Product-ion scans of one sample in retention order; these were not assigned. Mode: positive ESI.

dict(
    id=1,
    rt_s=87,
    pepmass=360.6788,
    peakList={70.032: 29, 72.047: 13, 84.013: 14, 84.050: 34, 86.066: 57, 110.044: 100, 116.043: 51, 120.055: 21, 127.062: 20, 129.077: 82, 143.094: 24, 155.059: 19, 156.056: 22, 157.112: 27, 159.070: 14, 166.040: 11, 175.095: 12, 176.098: 28, 181.040: 9, 185.108: 11, 197.110: 21, 226.102: 17, 235.104: 13, 251.135: 16, 279.052: 15, 317.069: 10, 335.081: 21, 337.142: 10}
)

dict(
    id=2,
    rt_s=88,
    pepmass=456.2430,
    peakList={70.032: 28, 84.049: 9, 86.030: 10, 86.066: 14, 110.044: 12, 120.055: 11, 127.061: 31, 129.077: 26, 136.051: 29, 143.058: 17, 143.094: 9, 155.059: 50, 156.057: 9, 171.056: 40, 183.129: 48, 187.088: 9, 189.105: 13, 197.110: 46, 211.127: 14, 233.112: 7, 240.121: 7, 245.098: 7, 261.109: 100, 262.113: 13, 268.119: 12, 286.163: 20, 343.164: 13, 353.209: 15}
)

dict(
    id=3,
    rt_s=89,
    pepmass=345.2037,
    peakList={70.032: 19, 72.048: 13, 84.050: 22, 86.066: 100, 102.026: 4, 110.044: 37, 112.059: 4, 116.043: 4, 120.054: 17, 125.045: 5, 127.061: 8, 129.077: 37, 130.062: 6, 136.050: 6, 141.077: 4, 143.094: 47, 147.090: 5, 155.063: 4, 156.055: 4, 157.075: 6, 158.070: 4, 171.093: 7, 175.091: 8, 181.078: 4, 189.103: 6, 197.109: 5, 199.162: 10, 244.150: 5}
)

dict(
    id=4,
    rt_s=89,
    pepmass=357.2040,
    peakList={70.032: 16, 84.050: 11, 86.065: 18, 98.946: 19, 110.044: 29, 116.044: 7, 116.960: 7, 117.007: 6, 120.054: 5, 127.061: 26, 129.077: 27, 135.020: 21, 141.078: 6, 143.094: 14, 145.005: 15, 155.059: 21, 156.054: 6, 157.111: 8, 163.017: 100, 164.020: 7, 175.095: 5, 176.098: 8, 187.088: 9, 197.109: 4, 226.102: 5, 313.095: 7, 331.109: 9, 335.082: 6}
)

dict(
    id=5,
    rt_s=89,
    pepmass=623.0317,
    peakList={125.966: 4, 127.061: 4, 155.059: 5, 171.055: 5, 189.068: 8, 286.128: 9, 287.936: 5, 289.931: 9, 290.917: 5, 291.927: 4, 331.944: 13, 333.939: 5, 351.951: 9, 353.945: 6, 373.957: 4, 391.968: 4, 393.963: 23, 395.960: 4, 413.970: 15, 415.967: 15, 455.982: 21, 457.977: 6, 475.989: 22, 477.985: 40, 540.004: 100, 541.007: 8, 558.015: 34, 623.031: 90}
)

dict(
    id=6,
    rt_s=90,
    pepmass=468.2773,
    peakList={70.032: 23, 84.013: 6, 84.050: 17, 86.029: 5, 86.066: 22, 110.044: 12, 120.054: 9, 127.061: 23, 129.077: 37, 130.061: 30, 136.051: 14, 143.057: 6, 143.094: 5, 147.090: 38, 155.059: 27, 156.057: 5, 171.056: 8, 181.077: 100, 182.081: 13, 183.129: 8, 187.088: 5, 209.075: 57, 210.077: 8, 211.126: 4, 244.113: 6, 260.182: 15, 261.110: 7, 468.277: 69}
)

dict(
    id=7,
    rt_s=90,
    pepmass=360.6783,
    peakList={70.032: 29, 84.013: 13, 84.050: 33, 86.066: 62, 110.044: 99, 116.044: 56, 120.055: 22, 127.061: 23, 129.077: 100, 130.079: 11, 136.051: 11, 143.094: 39, 155.059: 25, 156.056: 27, 157.112: 33, 159.069: 16, 166.040: 14, 171.091: 19, 175.096: 18, 176.098: 27, 185.109: 18, 189.103: 17, 197.110: 20, 226.102: 21, 235.103: 16, 251.135: 13, 317.069: 12, 335.081: 27}
)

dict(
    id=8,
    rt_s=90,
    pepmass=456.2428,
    peakList={70.032: 20, 84.049: 8, 86.029: 8, 86.065: 15, 110.043: 11, 120.054: 8, 127.061: 27, 129.077: 29, 136.051: 30, 143.058: 10, 155.059: 36, 156.057: 8, 169.112: 7, 171.055: 32, 183.129: 34, 187.088: 8, 189.103: 6, 197.110: 49, 209.075: 6, 211.126: 9, 233.113: 6, 240.121: 9, 261.109: 100, 262.113: 13, 268.119: 9, 286.163: 13, 343.163: 8, 353.209: 9}
)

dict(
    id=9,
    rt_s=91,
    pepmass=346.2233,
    peakList={70.032: 14, 72.047: 11, 84.050: 20, 86.029: 4, 86.066: 100, 87.069: 6, 110.044: 52, 112.059: 4, 115.060: 4, 120.054: 21, 127.062: 6, 129.077: 33, 130.026: 4, 130.061: 7, 130.080: 4, 136.051: 9, 143.094: 25, 147.090: 5, 155.063: 5, 156.055: 6, 157.076: 5, 167.096: 5, 175.093: 6, 197.109: 5, 199.162: 19, 215.121: 7, 233.133: 6, 244.149: 6}
)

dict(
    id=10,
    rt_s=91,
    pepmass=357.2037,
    peakList={70.032: 22, 84.013: 5, 84.050: 13, 86.066: 24, 98.946: 19, 110.044: 25, 116.044: 10, 116.959: 9, 117.006: 7, 120.054: 5, 127.061: 27, 129.077: 24, 135.019: 23, 141.078: 5, 143.094: 12, 145.005: 21, 155.059: 21, 156.055: 7, 157.111: 7, 163.017: 100, 164.020: 7, 169.077: 5, 175.097: 6, 187.088: 8, 226.104: 6, 313.095: 8, 331.107: 7, 335.080: 5}
)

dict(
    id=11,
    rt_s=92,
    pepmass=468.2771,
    peakList={70.032: 23, 84.013: 8, 84.050: 17, 86.029: 5, 86.066: 20, 110.043: 7, 120.054: 8, 127.061: 22, 129.077: 35, 130.061: 30, 136.052: 8, 143.057: 5, 147.089: 41, 155.059: 24, 156.057: 5, 171.055: 5, 181.077: 100, 182.080: 14, 183.128: 7, 187.087: 4, 197.109: 5, 209.074: 56, 210.077: 9, 244.113: 5, 260.182: 12, 261.110: 6, 268.125: 5, 468.277: 68}
)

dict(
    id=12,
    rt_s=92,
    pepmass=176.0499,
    peakList={80.017: 4, 81.002: 6, 98.946: 3, 103.025: 4, 108.016: 100, 109.022: 7, 118.037: 3, 120.054: 6, 126.029: 6, 130.040: 4, 133.027: 34, 134.036: 5, 146.037: 17, 147.044: 11, 148.053: 12, 176.050: 26}
)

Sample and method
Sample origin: Paenibacillus
Mass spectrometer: impact HD
Study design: Paenibacillus cultures were grown in nutrient broth or BHI medium supplemented with coffee extracts or other additives (S1, S2) at several doses. Cultures were sampled at 48 h and 96 h to see how additives change the metabolome.
Medium: Nutrient Broth
Time: 48 h
Treatment: coffee extract
Material: bacterial culture extract
Project: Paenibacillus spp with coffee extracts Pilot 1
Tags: Paenibacillus, Coffee
Repository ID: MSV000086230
